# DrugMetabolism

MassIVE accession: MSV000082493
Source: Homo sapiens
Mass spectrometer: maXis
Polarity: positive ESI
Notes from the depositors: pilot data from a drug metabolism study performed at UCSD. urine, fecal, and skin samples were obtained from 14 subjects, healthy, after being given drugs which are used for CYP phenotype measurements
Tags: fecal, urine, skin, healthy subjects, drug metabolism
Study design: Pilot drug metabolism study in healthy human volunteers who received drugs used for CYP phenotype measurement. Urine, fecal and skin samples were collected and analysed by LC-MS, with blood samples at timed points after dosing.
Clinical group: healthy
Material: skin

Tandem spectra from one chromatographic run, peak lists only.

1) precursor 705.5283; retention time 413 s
115.074;94
115.108;94
117.089;380
173.149;124
175.130;259
233.173;181
283.266;148
291.217;109
365.136;999
366.141;260

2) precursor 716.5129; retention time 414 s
81.027;584
115.106;323
173.155;999
185.132;320
214.153;587
231.191;347
233.175;350
243.176;289
272.194;390
713.548;685

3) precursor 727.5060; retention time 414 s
330.245;46
664.460;78
665.472;53
685.454;49
724.466;46
725.035;100
725.488;60
725.532;69
725.589;222
727.509;999

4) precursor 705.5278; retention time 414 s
99.077;62
108.081;72
115.102;84
117.087;361
173.152;78
175.130;124
231.162;57
233.175;72
365.136;999
366.144;189

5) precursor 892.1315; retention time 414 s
175.131;832
186.123;670
215.143;851
244.165;952
273.190;675
302.207;999
331.230;632
389.257;544
621.419;538
888.106;527

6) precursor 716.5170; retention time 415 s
81.026;488
115.108;695
117.088;648
173.152;999
175.130;412
185.133;535
214.155;808
231.194;388
243.173;372
713.553;482

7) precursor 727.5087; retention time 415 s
115.108;22
173.151;50
214.155;19
301.218;21
685.432;21
686.450;24
725.027;78
725.545;88
725.584;88
727.507;999

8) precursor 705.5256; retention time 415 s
99.076;118
115.108;245
117.087;594
173.152;325
175.131;256
186.118;92
233.178;227
291.213;122
365.135;999
366.139;166

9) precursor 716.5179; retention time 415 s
81.026;292
115.109;578
117.087;408
173.152;999
175.131;216
185.132;475
214.155;789
231.197;237
243.178;326
272.196;271

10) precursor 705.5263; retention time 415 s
115.073;125
115.109;522
117.088;935
173.153;589
174.157;119
175.133;550
233.177;235
291.218;149
365.137;999
366.142;123

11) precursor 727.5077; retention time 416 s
115.108;31
173.155;26
214.154;28
309.282;16
608.391;18
664.467;17
725.028;95
725.537;59
725.589;47
727.507;999

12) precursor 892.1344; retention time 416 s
117.087;556
186.123;999
215.145;718
233.174;520
447.293;643
505.337;568
563.380;551
621.416;638
679.459;466
737.503;751

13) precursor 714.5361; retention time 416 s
81.027;285
115.109;802
117.088;234
173.153;999
185.132;371
214.155;601
231.196;351
243.175;380
255.160;221
272.198;285

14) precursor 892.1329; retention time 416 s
101.092;538
117.088;560
175.132;477
186.123;477
215.145;999
244.165;711
273.187;765
302.208;702
447.295;464
563.378;508

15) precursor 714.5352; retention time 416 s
81.027;243
115.109;632
117.088;414
173.152;999
175.133;222
185.134;330
214.156;470
231.195;167
243.172;446
272.197;293

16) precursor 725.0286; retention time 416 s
115.108;241
117.089;132
173.153;384
185.134;184
496.265;155
551.322;227
607.393;500
663.456;999
664.451;446
725.031;371

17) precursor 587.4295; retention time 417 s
87.039;263
99.078;424
108.083;705
117.088;999
137.103;433
157.118;209
175.132;588
227.201;350
233.176;521
291.222;200

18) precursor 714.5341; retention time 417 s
81.026;236
115.109;698
117.087;243
173.152;999
185.132;475
214.154;724
231.194;312
233.174;193
243.177;452
272.197;393

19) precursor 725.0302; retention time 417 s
173.152;373
214.154;252
231.190;206
243.176;380
495.266;246
607.390;309
608.390;236
663.449;819
664.455;254
725.031;999

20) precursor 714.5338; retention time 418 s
81.026;326
115.109;704
117.088;407
173.152;999
175.131;201
185.135;390
214.155;952
231.196;346
243.176;614
272.197;247

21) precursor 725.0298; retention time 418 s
173.149;270
243.173;190
495.268;300
551.326;251
552.329;201
607.395;259
608.391;166
663.454;630
664.452;221
725.031;999

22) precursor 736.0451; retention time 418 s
115.109;804
117.087;846
173.150;547
175.131;999
232.187;236
233.175;304
291.215;210
733.488;470
733.993;267
734.481;394

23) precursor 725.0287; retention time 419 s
115.107;403
173.151;382
214.153;206
243.173;401
272.202;201
301.222;175
608.387;185
663.461;648
664.455;362
725.032;999

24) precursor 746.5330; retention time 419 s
115.109;786
117.087;495
173.152;999
185.150;229
214.156;458
215.142;368
231.192;254
233.178;334
243.177;507
272.196;291

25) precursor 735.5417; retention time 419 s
115.073;211
115.110;566
117.089;490
173.152;999
175.132;754
231.199;185
233.175;319
291.225;194
733.485;785
733.991;507

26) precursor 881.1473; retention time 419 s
99.078;423
101.093;357
117.088;952
137.106;402
157.119;360
166.126;365
175.134;999
233.176;883
262.197;405
291.218;643

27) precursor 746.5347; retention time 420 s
115.107;999
117.088;229
173.152;931
174.158;243
175.133;274
185.133;206
214.156;514
231.195;282
243.174;274
272.195;426

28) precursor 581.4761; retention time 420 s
212.118;93
263.233;101
267.157;111
337.108;175
411.363;208
564.535;71
578.526;67
578.674;71
579.512;82
581.472;999

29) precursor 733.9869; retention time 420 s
101.098;172
115.107;577
117.088;999
173.152;690
174.155;210
175.130;568
233.173;376
234.174;181
291.216;411
733.987;253

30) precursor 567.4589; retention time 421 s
214.128;83
282.278;95
299.306;173
310.922;83
311.274;83
327.336;90
564.386;107
564.621;95
565.585;187
567.461;999

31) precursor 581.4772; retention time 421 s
173.156;75
337.107;135
407.366;116
411.364;237
512.986;89
578.657;278
579.489;141
579.560;78
579.641;94
581.474;999

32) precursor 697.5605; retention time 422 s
191.077;48
275.013;48
337.101;85
467.299;49
496.321;46
503.316;50
694.500;55
694.567;61
695.579;456
697.559;999

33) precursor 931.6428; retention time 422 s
115.073;92
214.133;100
273.193;84
541.340;98
928.159;158
928.526;98
929.164;151
929.661;176
929.716;143
931.643;999

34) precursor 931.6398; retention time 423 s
117.087;64
621.416;76
928.666;79
928.905;61
929.064;86
929.164;143
929.545;81
929.667;107
930.040;64
931.647;999

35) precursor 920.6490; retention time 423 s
101.094;331
175.132;302
186.123;350
215.147;376
243.155;299
331.225;324
916.618;514
917.120;999
917.615;485
918.122;344

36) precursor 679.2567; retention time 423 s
171.134;63
172.141;38
255.272;33
283.261;32
313.313;30
337.104;383
338.106;144
365.137;999
366.142;205
367.143;30

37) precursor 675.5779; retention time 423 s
85.099;47
151.116;36
171.136;335
197.226;80
283.262;77
313.311;37
337.106;645
338.111;71
365.137;999
366.142;104

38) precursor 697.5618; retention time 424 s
115.962;22
195.103;24
217.012;26
281.046;23
337.108;38
437.229;26
694.495;24
694.602;64
695.578;160
697.557;999

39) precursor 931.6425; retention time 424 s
99.075;37
117.087;35
175.125;29
215.138;30
563.367;28
657.756;34
679.459;32
929.163;95
929.688;100
931.643;999

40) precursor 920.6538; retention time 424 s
99.076;252
117.088;391
175.131;271
233.173;267
447.290;305
679.465;264
795.540;245
916.617;814
917.124;999
917.626;665

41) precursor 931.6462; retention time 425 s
157.095;34
159.139;34
186.118;52
244.159;38
447.301;50
738.506;33
927.720;34
929.163;122
929.676;168
931.638;999

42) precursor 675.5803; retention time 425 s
155.179;75
171.138;157
172.140;46
197.231;92
255.272;60
313.315;95
337.105;390
338.111;104
365.138;999
366.143;151

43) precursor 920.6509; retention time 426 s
117.088;405
157.119;568
175.130;393
215.147;471
244.166;623
302.206;471
389.250;376
916.610;384
917.120;999
918.128;380

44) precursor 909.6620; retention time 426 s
99.077;365
115.071;318
117.090;555
166.126;374
175.131;999
195.147;397
204.154;383
233.176;502
262.192;318
291.217;267

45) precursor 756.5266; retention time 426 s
101.094;64
173.152;65
305.076;50
365.140;50
751.993;58
752.623;55
753.491;48
754.040;77
754.549;106
756.530;999

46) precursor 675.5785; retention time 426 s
127.145;37
171.136;223
197.219;40
256.269;41
283.250;35
313.303;51
337.105;436
338.108;83
365.137;999
366.139;198

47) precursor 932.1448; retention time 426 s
233.175;24
302.207;19
505.340;32
737.490;27
929.169;146
929.668;157
930.056;16
930.165;90
930.630;100
932.146;999

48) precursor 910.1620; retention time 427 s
108.083;279
115.071;264
117.088;425
137.105;281
166.126;305
175.133;594
204.154;418
233.176;999
291.214;684
407.298;274

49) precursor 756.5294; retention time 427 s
81.024;76
101.093;49
115.107;56
117.087;59
231.197;52
233.172;47
243.178;45
754.050;97
754.549;104
756.530;999

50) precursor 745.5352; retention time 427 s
115.108;430
117.088;790
173.150;999
175.131;464
185.135;371
214.155;634
231.198;280
234.177;232
272.201;294
429.286;294

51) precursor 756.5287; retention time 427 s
81.027;24
115.109;27
117.087;29
173.150;60
185.136;43
267.175;23
272.197;33
754.054;127
754.550;112
756.529;999

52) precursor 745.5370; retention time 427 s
81.027;595
115.108;961
117.085;592
173.153;640
175.129;407
185.133;431
214.153;999
233.173;339
243.177;742
272.194;431

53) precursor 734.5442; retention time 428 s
115.073;203
115.110;717
117.088;999
171.135;178
173.152;666
175.131;849
231.190;260
233.173;370
255.266;130
407.300;169

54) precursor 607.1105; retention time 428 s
99.080;159
101.089;213
108.083;564
115.073;286
117.089;999
137.103;528
175.129;440
204.155;278
233.172;487
605.417;200

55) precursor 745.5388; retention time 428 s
115.108;755
117.089;481
173.153;939
175.131;240
185.133;508
214.155;999
231.195;434
243.177;388
272.196;400
301.217;305

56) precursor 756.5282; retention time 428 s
81.027;16
115.107;18
117.089;14
173.154;26
214.158;29
243.176;32
753.318;14
754.052;137
754.549;58
756.528;999

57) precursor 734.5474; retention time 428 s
115.109;768
117.088;999
171.131;127
173.151;648
174.145;173
175.130;950
233.173;289
291.218;291
349.260;133
731.482;166

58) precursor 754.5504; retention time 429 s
115.108;354
173.151;265
175.135;195
185.127;159
231.196;212
243.187;162
289.239;177
301.221;192
751.567;180
754.549;999

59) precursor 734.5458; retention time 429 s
115.108;999
117.088;995
157.120;155
173.154;653
175.130;595
231.192;175
233.175;650
291.215;212
349.262;169
407.302;140

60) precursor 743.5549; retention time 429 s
115.108;851
117.088;360
173.153;999
175.132;271
185.133;330
214.153;484
231.198;415
233.172;301
243.174;370
301.220;217
